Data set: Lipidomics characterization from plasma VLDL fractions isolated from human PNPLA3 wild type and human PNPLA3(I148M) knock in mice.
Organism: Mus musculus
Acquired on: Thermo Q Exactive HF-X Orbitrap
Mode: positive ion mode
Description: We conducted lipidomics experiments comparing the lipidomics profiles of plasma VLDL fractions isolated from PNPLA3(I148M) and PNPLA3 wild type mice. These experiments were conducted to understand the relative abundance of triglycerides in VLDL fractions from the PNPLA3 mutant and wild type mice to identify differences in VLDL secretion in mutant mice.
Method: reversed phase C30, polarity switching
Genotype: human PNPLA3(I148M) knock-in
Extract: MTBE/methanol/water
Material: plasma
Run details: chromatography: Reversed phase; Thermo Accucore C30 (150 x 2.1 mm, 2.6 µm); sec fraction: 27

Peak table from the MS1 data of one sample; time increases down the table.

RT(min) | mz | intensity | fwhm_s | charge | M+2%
23.98 | 225.207 | 1.6e5 | 30 | - | -
23.99 | 791.690 | 1.8e5 | 11 | - | -
23.99 | 263.111 | 1.6e5 | 9 | - | -
24.00 | 894.885 | 3.7e5 | 8 | 1 | -
24.02 | 787.688 | 2.3e5 | 126 | - | -
24.02 | 209.165 | 2.1e5 | 69 | - | -
24.02 | 686.440 | 2.0e5 | 129 | - | -
24.03 | 357.152 | 1.7e5 | 17 | - | -
24.05 | 686.656 | 2.0e5 | 103 | - | -
24.05 | 293.172 | 1.6e5 | 18 | - | -
24.08 | 204.124 | 1.9e5 | 71 | - | -
24.09 | 432.281 | 1.9e5 | 29 | - | -
24.14 | 288.130 | 1.6e5 | 6 | - | -
24.15 | 420.332 | 1.7e5 | 22 | - | -
24.15 | 263.112 | 1.6e5 | 5 | - | -
24.18 | 258.156 | 1.7e5 | 123 | - | -
24.18 | 272.186 | 1.7e5 | 53 | - | -
24.18 | 325.260 | 1.6e5 | 14 | - | -
24.19 | 241.070 | 2.2e5 | 130 | - | -
24.22 | 283.224 | 3.8e5 | 147 | - | -
24.24 | 214.180 | 2.0e5 | 63 | - | -
24.24 | 765.720 | 1.7e5 | 31 | - | -
24.25 | 786.685 | 5.5e5 | 131 | - | -
24.25 | 229.105 | 1.7e5 | 13 | - | -
24.25 | 875.756 | 1.7e5 | 34 | - | -
24.25 | 222.171 | 1.6e5 | 16 | - | -
24.27 | 257.124 | 4.5e5 | 181 | - | -
24.27 | 266.173 | 3.2e5 | 134 | - | -
24.27 | 571.461 | 1.8e5 | 21 | - | -
24.27 | 740.702 | 1.8e5 | 4 | - | -
24.28 | 234.097 | 8.6e5 | 163 | - | -
24.28 | 365.136 | 2.7e5 | 133 | - | -
24.28 | 746.661 | 2.4e5 | 74 | - | -
24.28 | 321.264 | 1.8e5 | 37 | - | -
24.28 | 757.694 | 1.6e5 | 30 | - | -
24.28 | 275.147 | 1.6e5 | 6 | - | -
24.31 | 658.511 | 2.1e5 | 130 | - | -
24.33 | 212.139 | 1.6e5 | 6 | - | -
24.33 | 339.214 | 1.6e5 | 13 | - | -
24.35 | 225.207 | 1.7e5 | 21 | - | -
24.38 | 231.120 | 2.5e5 | 133 | - | -
24.38 | 373.183 | 2.4e5 | 102 | - | -
24.40 | 875.756 | 2.0e5 | 13 | - | -
24.41 | 709.614 | 6.0e5 | 131 | 1 | -
24.41 | 770.689 | 3.7e5 | 128 | - | -
24.41 | 1071.062 | 2.6e5 | 169 | - | -
24.41 | 993.068 | 1.8e5 | 66 | - | -
24.41 | 204.124 | 1.6e5 | 20 | - | -
24.43 | 680.579 | 4.3e5 | 126 | - | -
24.43 | 986.890 | 3.7e5 | 133 | - | -
24.43 | 294.155 | 1.9e5 | 7 | - | -
24.43 | 1043.031 | 1.9e5 | 72 | - | -
24.43 | 706.594 | 1.6e5 | 4 | - | -
24.43 | 1071.940 | 1.5e5 | 9 | - | -
24.44 | 989.863 | 3.2e5 | 132 | 1 | -
24.44 | 335.219 | 1.8e5 | 58 | - | -
24.44 | 453.325 | 1.7e5 | 9 | - | -
24.44 | 419.315 | 1.5e5 | 4 | - | -
24.44 | 600.469 | 1.5e5 | 15 | - | -
24.46 | 466.376 | 1.8e5 | 25 | - | -
24.46 | 263.082 | 1.7e5 | 43 | - | -
24.47 | 443.183 | 5.1e5 | 133 | - | -
24.47 | 215.176 | 2.2e5 | 136 | - | -
24.49 | 381.340 | 1.5e5 | 19 | - | -
24.49 | 801.495 | 1.5e5 | 9 | - | -
24.51 | 272.155 | 3.6e5 | 135 | - | -
24.51 | 332.149 | 1.9e5 | 61 | - | -
24.51 | 429.319 | 1.6e5 | 11 | - | -
24.53 | 688.640 | 5.6e5 | 132 | - | -
24.53 | 766.717 | 2.9e5 | 131 | - | -
24.53 | 765.720 | 1.8e5 | 38 | - | -
24.53 | 278.269 | 1.8e5 | 39 | - | -
24.53 | 969.890 | 1.6e5 | 5 | - | -
24.54 | 219.145 | 3.0e5 | 163 | - | -
24.54 | 388.254 | 2.5e5 | 178 | - | -
24.54 | 667.663 | 2.0e5 | 46 | - | -
24.54 | 469.393 | 1.7e5 | 22 | - | -
24.54 | 240.153 | 1.7e5 | 50 | - | -
24.54 | 740.702 | 1.7e5 | 17 | - | -
24.54 | 413.324 | 1.6e5 | 27 | - | -
24.56 | 263.111 | 2.1e5 | 4 | - | -
24.56 | 524.368 | 1.7e5 | 24 | - | -
24.56 | 533.541 | 1.6e5 | 20 | - | -
24.56 | 477.478 | 1.6e5 | 13 | - | -
24.60 | 252.181 | 1.9e5 | 22 | - | -
24.60 | 452.358 | 1.8e5 | 58 | - | -
24.60 | 267.143 | 1.6e5 | 53 | - | -
24.62 | 1007.865 | 4.4e5 | 132 | - | -
24.63 | 985.884 | 7.3e5 | 217 | - | -
24.63 | 760.666 | 5.2e5 | 130 | - | -
24.63 | 556.443 | 2.5e5 | 174 | - | -
24.63 | 249.133 | 1.6e5 | 16 | - | -
24.65 | 299.110 | 4.8e5 | 136 | - | -
24.65 | 301.126 | 2.1e5 | 134 | - | -
24.65 | 1126.122 | 2.0e5 | 48 | - | -
24.65 | 1021.099 | 1.8e5 | 47 | - | -
24.65 | 419.315 | 1.7e5 | 43 | - | -
24.65 | 313.198 | 1.7e5 | 10 | - | -
24.65 | 1154.153 | 1.7e5 | 10 | - | -
24.65 | 215.139 | 1.6e5 | 9 | - | -
24.66 | 1098.090 | 2.6e5 | 47 | - | -
24.66 | 281.172 | 1.8e5 | 20 | - | -
24.69 | 215.079 | 4.5e5 | 133 | - | -
24.69 | 744.674 | 2.2e5 | 60 | - | -
24.69 | 270.156 | 1.7e5 | 26 | - | -
24.69 | 752.636 | 1.5e5 | 5 | - | -
24.69 | 791.690 | 1.5e5 | 7 | - | -
24.70 | 408.332 | 2.1e5 | 73 | - | -
24.70 | 266.148 | 1.8e5 | 44 | - | -
24.70 | 293.172 | 1.7e5 | 10 | - | -
24.73 | 830.710 | 1.7e5 | 49 | - | -
24.75 | 540.448 | 2.6e5 | 146 | - | -
24.76 | 378.321 | 1.6e5 | 19 | - | -
24.78 | 339.139 | 4.3e5 | 181 | - | -
24.78 | 384.347 | 1.9e5 | 71 | - | -
24.79 | 227.100 | 3.9e5 | 134 | - | -
24.81 | 213.110 | 4.6e5 | 142 | - | -
24.82 | 224.150 | 1.6e5 | 13 | - | -
24.82 | 496.385 | 1.6e5 | 15 | - | -
24.84 | 600.469 | 1.8e5 | 10 | - | -
24.84 | 381.341 | 1.6e5 | 8 | - | -
24.84 | 638.628 | 1.5e5 | 9 | - | -
24.84 | 669.629 | 1.5e5 | 20 | - | -
24.85 | 551.241 | 3.8e5 | 130 | - | -
24.85 | 343.246 | 2.2e5 | 135 | - | -
24.85 | 252.145 | 1.7e5 | 5 | - | -
24.85 | 440.314 | 1.6e5 | 6 | - | -
24.86 | 1071.940 | 1.7e5 | 7 | - | -
24.89 | 246.128 | 5.0e5 | 151 | - | -
24.89 | 761.671 | 2.8e5 | 131 | - | -
24.89 | 740.578 | 2.6e5 | 118 | - | -
24.89 | 518.260 | 1.7e5 | 45 | - | -
24.89 | 1021.099 | 1.6e5 | 5 | - | -
24.91 | 719.651 | 2.2e5 | 91 | - | -
24.91 | 257.136 | 1.7e5 | 14 | - | -
24.91 | 212.140 | 1.7e5 | 7 | - | -
24.91 | 752.636 | 1.6e5 | 6 | - | -
24.92 | 340.332 | 2.4e5 | 148 | - | -
24.92 | 214.180 | 1.9e5 | 45 | - | -
24.92 | 730.658 | 1.7e5 | 5 | - | -
24.92 | 281.172 | 1.6e5 | 16 | - | -
24.92 | 293.197 | 1.6e5 | 11 | - | -
24.94 | 725.688 | 1.8e5 | 17 | - | -
24.94 | 281.234 | 1.8e5 | 39 | - | -
24.94 | 547.289 | 1.7e5 | 35 | - | -
24.97 | 295.151 | 1.9e5 | 4 | - | -
24.97 | 251.125 | 1.7e5 | 8 | - | -
24.98 | 232.165 | 1.6e5 | 18 | - | -
24.98 | 218.108 | 1.6e5 | 25 | - | -
24.98 | 310.112 | 1.6e5 | 8 | - | -
25.00 | 313.117 | 2.9e5 | 147 | - | -
25.00 | 378.321 | 2.2e5 | 19 | - | -
25.00 | 294.155 | 2.0e5 | 46 | - | -
25.00 | 740.700 | 1.9e5 | 15 | - | -
25.00 | 229.105 | 1.6e5 | 7 | - | -
25.01 | 571.462 | 1.5e5 | 27 | - | -
25.03 | 705.591 | 2.8e5 | 130 | - | -
25.04 | 659.604 | 2.6e5 | 174 | - | -
25.04 | 735.638 | 2.0e5 | 127 | - | -
25.07 | 201.160 | 3.0e5 | 178 | - | -
25.07 | 329.157 | 1.7e5 | 4 | - | -
25.07 | 1021.100 | 1.6e5 | 14 | - | -
25.08 | 1071.939 | 1.6e5 | 10 | - | -
25.10 | 215.125 | 4.8e5 | 144 | - | -
25.10 | 310.112 | 1.7e5 | 10 | - | -
25.11 | 1127.125 | 1.8e5 | 17 | - | -
25.11 | 293.197 | 1.5e5 | 8 | - | -
25.13 | 685.436 | 4.4e5 | 131 | - | -
25.13 | 875.756 | 1.8e5 | 8 | - | -
25.13 | 1154.152 | 1.7e5 | 5 | 1 | -
25.13 | 432.281 | 1.7e5 | 61 | - | -
25.13 | 453.325 | 1.6e5 | 10 | - | -
25.14 | 739.573 | 4.6e5 | 130 | - | -
25.14 | 964.911 | 2.5e5 | 32 | - | -
25.14 | 669.629 | 1.8e5 | 13 | - | -
25.14 | 291.254 | 1.8e5 | 110 | - | -
25.14 | 679.636 | 1.8e5 | 8 | - | -
25.14 | 743.678 | 1.6e5 | 6 | - | -
25.17 | 679.576 | 8.6e5 | 132 | - | -
25.17 | 311.256 | 2.4e5 | 132 | - | -
25.17 | 202.144 | 2.4e5 | 110 | - | -
25.17 | 228.146 | 2.0e5 | 69 | - | -
25.17 | 830.710 | 1.8e5 | 23 | - | -
25.19 | 320.256 | 2.0e5 | 59 | - | -
25.19 | 288.253 | 1.9e5 | 20 | - | -
25.19 | 571.462 | 1.6e5 | 10 | - | -
25.19 | 276.157 | 1.6e5 | 28 | - | -
25.19 | 689.644 | 1.6e5 | 28 | - | -
25.19 | 430.364 | 1.6e5 | 4 | - | -
25.20 | 257.136 | 2.0e5 | 13 | - | -
25.21 | 357.152 | 1.6e5 | 34 | - | -
25.23 | 332.149 | 1.8e5 | 5 | - | -
25.24 | 452.358 | 2.2e5 | 11 | - | -
25.24 | 210.099 | 2.2e5 | 175 | - | -
25.24 | 815.718 | 1.8e5 | 18 | - | -
25.24 | 384.347 | 1.6e5 | 10 | - | -
25.26 | 287.147 | 2.3e5 | 133 | - | -
25.29 | 275.123 | 7.2e5 | 135 | - | -
25.30 | 341.266 | 6.0e5 | 81 | - | -
25.30 | 415.303 | 5.0e5 | 37 | - | -
